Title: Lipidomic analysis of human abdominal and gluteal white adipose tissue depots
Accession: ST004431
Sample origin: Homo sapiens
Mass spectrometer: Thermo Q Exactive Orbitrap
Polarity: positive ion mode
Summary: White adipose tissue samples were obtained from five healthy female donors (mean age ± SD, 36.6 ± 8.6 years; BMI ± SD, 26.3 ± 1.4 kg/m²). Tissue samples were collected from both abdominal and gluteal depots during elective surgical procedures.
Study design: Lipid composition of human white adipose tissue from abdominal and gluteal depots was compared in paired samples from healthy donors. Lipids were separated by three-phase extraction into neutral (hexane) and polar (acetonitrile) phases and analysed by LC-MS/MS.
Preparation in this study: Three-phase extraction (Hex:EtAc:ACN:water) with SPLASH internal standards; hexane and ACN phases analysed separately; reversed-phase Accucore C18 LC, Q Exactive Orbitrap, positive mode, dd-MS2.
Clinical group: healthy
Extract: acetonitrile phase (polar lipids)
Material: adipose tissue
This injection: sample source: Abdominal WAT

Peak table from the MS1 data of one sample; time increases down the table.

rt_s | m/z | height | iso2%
542 | 351.2437 | 6.2e4 | -
542 | 770.8523 | 5.7e4 | -
542 | 295.2123 | 5.3e4 | -
542 | 527.3677 | 5.1e4 | -
545 | 692.5240 | 5.9e5 | -
545 | 335.1260 | 4.0e5 | -
545 | 689.4981 | 9.4e4 | -
545 | 651.8679 | 8.4e4 | -
545 | 469.3663 | 7.8e4 | -
545 | 692.8364 | 7.7e4 | -
545 | 688.5260 | 6.8e4 | -
545 | 385.1546 | 6.6e4 | -
545 | 513.4200 | 6.2e4 | -
545 | 378.9014 | 6.1e4 | -
545 | 341.2328 | 5.1e4 | -
545 | 629.5564 | 5.0e4 | -
545 | 725.5220 | 4.7e4 | -
548 | 433.3684 | 3.1e5 | -
548 | 566.8901 | 2.3e5 | -
548 | 294.9395 | 1.5e5 | -
548 | 624.8487 | 1.2e5 | -
548 | 372.1367 | 1.1e5 | -
548 | 383.3317 | 6.9e4 | -
548 | 562.8186 | 4.8e4 | -
550 | 924.2714 | 3.9e5 | 78
550 | 794.5703 | 2.5e5 | -
550 | 774.5291 | 1.7e5 | -
550 | 721.5861 | 1.6e5 | -
550 | 846.5251 | 8.9e4 | -
550 | 527.9059 | 6.6e4 | -
553 | 302.1450 | 1.1e5 | -
553 | 429.2613 | 6.5e4 | -
553 | 497.4251 | 4.7e4 | -
556 | 858.5270 | 5.4e5 | -
556 | 738.5088 | 4.1e5 | -
556 | 880.5092 | 2.6e5 | -
556 | 459.3839 | 2.2e5 | -
556 | 427.3580 | 1.2e5 | -
556 | 298.2462 | 5.0e4 | -
558 | 509.3255 | 6.6e4 | -
561 | 719.5711 | 4.7e5 | -
561 | 1024.6794 | 3.7e5 | -
561 | 715.5763 | 3.0e5 | -
561 | 714.5447 | 2.3e5 | -
561 | 533.4188 | 2.1e5 | -
561 | 507.4031 | 1.7e5 | -
561 | 526.3624 | 1.0e5 | -
561 | 281.1747 | 8.1e4 | -
561 | 540.4995 | 7.4e4 | -
561 | 353.2690 | 6.3e4 | -
564 | 771.5737 | 5.4e5 | -
564 | 999.5169 | 5.3e5 | -
564 | 740.5234 | 4.0e5 | -
564 | 1067.5042 | 3.2e5 | -
564 | 751.4153 | 2.9e5 | -
564 | 854.5706 | 2.7e5 | -
564 | 858.6010 | 2.5e5 | -
564 | 1016.5067 | 2.0e5 | -
564 | 749.3991 | 1.9e5 | -
564 | 1135.4919 | 1.5e5 | -
564 | 600.5212 | 1.4e5 | -
564 | 659.2885 | 1.3e5 | -
564 | 956.7622 | 1.2e5 | -
564 | 257.1000 | 8.2e4 | -
564 | 265.2168 | 6.3e4 | -
564 | 306.2432 | 6.3e4 | -
564 | 315.2537 | 5.6e4 | -
566 | 558.4735 | 5.3e5 | -
566 | 640.5883 | 3.7e5 | -
566 | 714.5078 | 3.3e5 | -
566 | 383.3159 | 3.0e5 | -
566 | 586.5051 | 1.2e5 | -
566 | 594.4869 | 9.9e4 | -
566 | 571.4617 | 7.9e4 | -
566 | 268.1994 | 6.4e4 | -
569 | 415.3578 | 5.7e5 | -
569 | 592.4581 | 5.0e5 | -
569 | 806.4924 | 4.5e5 | -
569 | 585.3563 | 3.3e5 | -
569 | 577.5198 | 2.0e5 | -
569 | 828.4750 | 1.8e5 | -
569 | 586.5418 | 6.4e4 | -
569 | 301.2935 | 5.8e4 | -
572 | 251.0007 | 8.2e4 | -
572 | 371.1018 | 7.7e4 | -
572 | 304.1549 | 7.0e4 | -
572 | 263.2374 | 6.3e4 | -
575 | 786.5426 | 4.8e5 | -
575 | 878.4903 | 4.2e5 | -
575 | 559.4344 | 3.4e5 | -
575 | 880.5919 | 2.6e5 | -
575 | 554.4795 | 2.2e5 | -
575 | 716.5574 | 2.1e5 | -
575 | 683.3672 | 6.1e4 | -
577 | 860.5425 | 3.8e5 | -
577 | 776.5807 | 3.4e5 | -
577 | 670.4584 | 1.2e5 | -
577 | 675.4148 | 1.1e5 | -
577 | 331.0028 | 1.1e5 | -
577 | 359.2055 | 8.1e4 | -
580 | 445.3685 | 2.6e5 | -
583 | 793.5933 | 5.9e5 | -
583 | 752.5586 | 4.5e5 | -
583 | 257.1905 | 8.7e4 | -
585 | 898.5549 | 5.3e5 | -
585 | 846.5415 | 4.7e5 | -
585 | 854.4907 | 3.7e5 | -
585 | 817.5596 | 3.6e5 | -
585 | 915.5441 | 2.0e5 | -
585 | 779.0336 | 1.6e5 | -
585 | 314.1474 | 1.1e5 | -
585 | 628.5523 | 1.0e5 | -
588 | 889.5297 | 5.4e5 | -
588 | 778.0632 | 4.6e5 | -
588 | 727.0366 | 3.7e5 | -
588 | 755.0376 | 3.7e5 | -
588 | 739.5972 | 3.3e5 | -
588 | 603.5353 | 3.1e5 | -
588 | 704.6610 | 2.9e5 | -
588 | 955.7581 | 2.6e5 | -
588 | 845.5061 | 1.9e5 | -
588 | 828.6163 | 1.9e5 | -
588 | 863.5125 | 1.6e5 | -
588 | 376.3065 | 1.4e5 | -
588 | 502.3750 | 1.3e5 | -
588 | 371.3272 | 1.2e5 | -
588 | 1120.7561 | 1.1e5 | -
588 | 328.2485 | 8.1e4 | -
591 | 782.4737 | 3.8e5 | -
591 | 856.5821 | 3.7e5 | -
591 | 510.4889 | 3.2e5 | -
591 | 769.0522 | 2.9e5 | -
591 | 929.5198 | 2.5e5 | -
591 | 907.6106 | 2.4e5 | -
591 | 864.5087 | 1.8e5 | -
591 | 813.4980 | 1.6e5 | -
591 | 389.2547 | 1.5e5 | -
591 | 850.7860 | 1.4e5 | -
591 | 776.5461 | 1.2e5 | -
591 | 772.6184 | 1.1e5 | -
591 | 342.3736 | 9.2e4 | -
591 | 273.1853 | 7.7e4 | -
593 | 385.3468 | 5.5e5 | -
593 | 940.5253 | 2.4e5 | -
596 | 816.5921 | 4.6e5 | -
596 | 767.0653 | 3.1e5 | -
596 | 779.5764 | 1.7e5 | -
599 | 806.0608 | 5.0e5 | -
599 | 807.0659 | 4.8e5 | -
599 | 891.5444 | 3.7e5 | -
599 | 755.5778 | 3.5e5 | -
599 | 518.4934 | 3.2e5 | -
599 | 757.0538 | 2.6e5 | -
599 | 942.5436 | 2.0e5 | -
599 | 370.1292 | 8.4e4 | -
601 | 768.0470 | 6.0e5 | -
601 | 1172.8408 | 5.2e5 | -
601 | 815.0435 | 5.1e5 | -
601 | 878.5208 | 3.7e5 | -
601 | 900.5042 | 3.2e5 | -
601 | 824.5440 | 2.3e5 | -
601 | 742.0636 | 2.3e5 | -
601 | 629.5533 | 1.7e5 | -
601 | 600.4684 | 1.6e5 | -
601 | 875.6449 | 1.6e5 | -
601 | 526.3614 | 1.4e5 | -
601 | 974.4849 | 1.4e5 | -
601 | 674.4119 | 1.1e5 | -
604 | 784.4868 | 5.4e5 | -
604 | 522.5983 | 4.4e5 | -
604 | 864.5163 | 4.3e5 | -
604 | 984.5137 | 4.0e5 | -
604 | 1160.8427 | 3.8e5 | -
604 | 1148.8416 | 3.0e5 | -
604 | 881.4975 | 2.6e5 | -
604 | 661.5286 | 2.2e5 | -
604 | 906.5007 | 2.0e5 | -
604 | 923.4885 | 1.9e5 | -
604 | 398.7619 | 1.6e5 | -
607 | 1052.5011 | 1.8e5 | -
607 | 388.2549 | 1.4e5 | -
607 | 363.2928 | 1.1e5 | -
607 | 520.5100 | 1.0e5 | -
609 | 776.5422 | 4.6e5 | -
609 | 999.2917 | 2.9e5 | -
609 | 998.2869 | 2.7e5 | -
609 | 933.5178 | 1.4e5 | -
609 | 483.3408 | 1.4e5 | -
612 | 700.5748 | 3.7e5 | -
612 | 396.3677 | 1.5e5 | -
612 | 523.6008 | 1.5e5 | -
612 | 439.3827 | 9.7e4 | -
612 | 497.4573 | 8.7e4 | -
615 | 519.4398 | 1.7e5 | -
615 | 385.2103 | 1.3e5 | -
615 | 682.3660 | 1.3e5 | -
617 | 906.6084 | 2.2e5 | -
617 | 786.5027 | 2.2e5 | -
617 | 731.5783 | 2.0e5 | -
617 | 352.8978 | 1.5e5 | -
